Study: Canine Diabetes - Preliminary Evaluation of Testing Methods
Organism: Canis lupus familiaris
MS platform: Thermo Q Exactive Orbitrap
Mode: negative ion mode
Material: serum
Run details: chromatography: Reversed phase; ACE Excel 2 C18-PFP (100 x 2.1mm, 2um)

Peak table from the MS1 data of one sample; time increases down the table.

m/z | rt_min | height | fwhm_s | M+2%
375.1325 | 9.06 | 1.7e5 | 2 | -
261.0492 | 9.06 | 1.5e5 | 3 | -
212.0483 | 9.06 | 9.3e4 | 3 | 29
312.0465 | 9.06 | 2.7e5 | 3 | -
374.0168 | 9.06 | 1.1e5 | 3 | -
199.0975 | 9.07 | 1.3e5 | 3 | -
224.0928 | 9.07 | 1.0e5 | 2 | -
413.2546 | 9.07 | 8.7e4 | 2 | -
149.0243 | 9.07 | 7.4e4 | 18 | -
145.0870 | 9.08 | 3.4e5 | 4 | -
385.1503 | 9.08 | 1.1e5 | 2 | -
88.9877 | 9.09 | 3.2e5 | 8 | -
241.1082 | 9.12 | 8.4e4 | 2 | -
146.9661 | 9.12 | 7.6e4 | 31 | -
387.1660 | 9.12 | 1.2e5 | 2 | -
186.1135 | 9.13 | 1.5e5 | 2 | -
92.0250 | 9.13 | 1.4e5 | 8 | -
253.0175 | 9.13 | 2.6e5 | 4 | -
234.0963 | 9.14 | 1.0e5 | 2 | -
174.0560 | 9.15 | 1.1e5 | 2 | -
249.0800 | 9.15 | 8.3e4 | 4 | -
299.0648 | 9.15 | 1.3e5 | 2 | -
334.1329 | 9.16 | 1.5e5 | 3 | -
333.1554 | 9.16 | 4.3e5 | 2 | -
181.0540 | 9.16 | 2.2e5 | 4 | 5
219.1138 | 9.17 | 5.0e5 | 2 | -
232.0226 | 9.17 | 1.9e5 | 2 | -
541.2651 | 9.17 | 1.0e5 | 2 | -
249.0126 | 9.17 | 9.6e4 | 2 | -
120.0455 | 9.17 | 9.6e4 | 2 | -
514.2841 | 9.18 | 4.6e5 | 4 | 10
241.1081 | 9.18 | 1.8e5 | 2 | -
319.1297 | 9.19 | 1.2e5 | 2 | -
313.0807 | 9.19 | 3.4e5 | 2 | -
387.1660 | 9.19 | 2.3e5 | 2 | -
92.0066 | 9.19 | 2.3e5 | 111 | -
658.3265 | 9.19 | 7.5e4 | 2 | -
234.9739 | 9.20 | 8.8e4 | 6 | -
243.1235 | 9.21 | 2.4e5 | 2 | -
291.0906 | 9.21 | 2.4e5 | 4 | -
297.9920 | 9.21 | 2.3e5 | 4 | -
418.1383 | 9.21 | 1.8e5 | 2 | -
369.9913 | 9.21 | 1.4e5 | 4 | -
376.0083 | 9.21 | 1.1e5 | 4 | -
159.1026 | 9.21 | 9.5e4 | 6 | -
386.1278 | 9.21 | 7.8e4 | 2 | 33
96.9595 | 9.21 | 1.8e5 | 4 | -
79.9565 | 9.21 | 7.9e4 | 4 | -
271.0499 | 9.22 | 2.2e5 | 2 | -
299.9890 | 9.22 | 7.4e4 | 4 | -
277.0669 | 9.23 | 1.1e5 | 2 | -
347.1244 | 9.23 | 1.1e5 | 2 | -
340.0411 | 9.23 | 7.9e4 | 2 | -
334.0244 | 9.24 | 1.4e5 | 2 | -
198.0560 | 9.24 | 1.3e5 | 2 | -
262.0261 | 9.24 | 1.2e5 | 2 | 36
512.2684 | 9.24 | 1.6e5 | 3 | -
186.1134 | 9.25 | 1.1e5 | 2 | -
357.0549 | 9.28 | 1.8e5 | 4 | -
401.1565 | 9.29 | 8.8e4 | 2 | -
660.3419 | 9.31 | 8.0e4 | 2 | 12
92.0250 | 9.32 | 1.4e5 | 21 | -
357.1012 | 9.32 | 1.8e5 | 3 | -
407.2078 | 9.32 | 9.9e4 | 2 | -
259.1186 | 9.32 | 7.7e4 | 3 | -
530.2790 | 9.33 | 1.1e5 | 3 | 10
248.9895 | 9.34 | 2.0e5 | 5 | 11
276.0439 | 9.35 | 8.8e4 | 2 | -
286.0729 | 9.35 | 4.3e5 | 2 | 4
279.0330 | 9.35 | 2.4e5 | 4 | 6
89.0425 | 9.35 | 1.4e5 | 2 | -
348.0433 | 9.35 | 1.0e5 | 2 | -
79.9564 | 9.36 | 8.8e4 | 2 | -
243.1237 | 9.36 | 1.2e5 | 3 | -
79.9565 | 9.38 | 1.4e5 | 4 | -
190.9284 | 9.38 | 6.2e5 | 140 | -
176.9604 | 9.38 | 7.4e4 | 105 | -
200.0926 | 9.39 | 2.2e5 | 4 | -
389.0911 | 9.39 | 5.8e5 | 3 | 6
256.9657 | 9.39 | 2.0e5 | 5 | -
334.9818 | 9.39 | 1.9e5 | 5 | -
421.0033 | 9.39 | 1.4e5 | 3 | 5
217.0174 | 9.39 | 1.3e5 | 9 | -
283.9850 | 9.39 | 1.0e5 | 7 | -
328.9648 | 9.39 | 2.6e5 | 4 | -
93.0075 | 9.41 | 9.3e4 | 6 | -
215.0385 | 9.41 | 2.2e5 | 4 | 5
582.2717 | 9.41 | 1.1e5 | 2 | 5
196.0075 | 9.41 | 1.5e5 | 5 | 3
180.8996 | 9.43 | 1.1e5 | 103 | -
173.0819 | 9.44 | 8.4e4 | 3 | -
274.9802 | 9.44 | 1.2e5 | 4 | -
242.9433 | 9.45 | 6.0e5 | 104 | -
244.9821 | 9.45 | 1.1e5 | 4 | 9
409.2230 | 9.45 | 8.4e4 | 2 | -
214.1448 | 9.45 | 3.5e5 | 2 | -
228.9939 | 9.47 | 2.5e5 | 3 | -
343.2123 | 9.49 | 2.6e5 | 5 | -
227.0925 | 9.49 | 2.6e5 | 3 | -
88.9877 | 9.51 | 3.2e5 | 1 | -
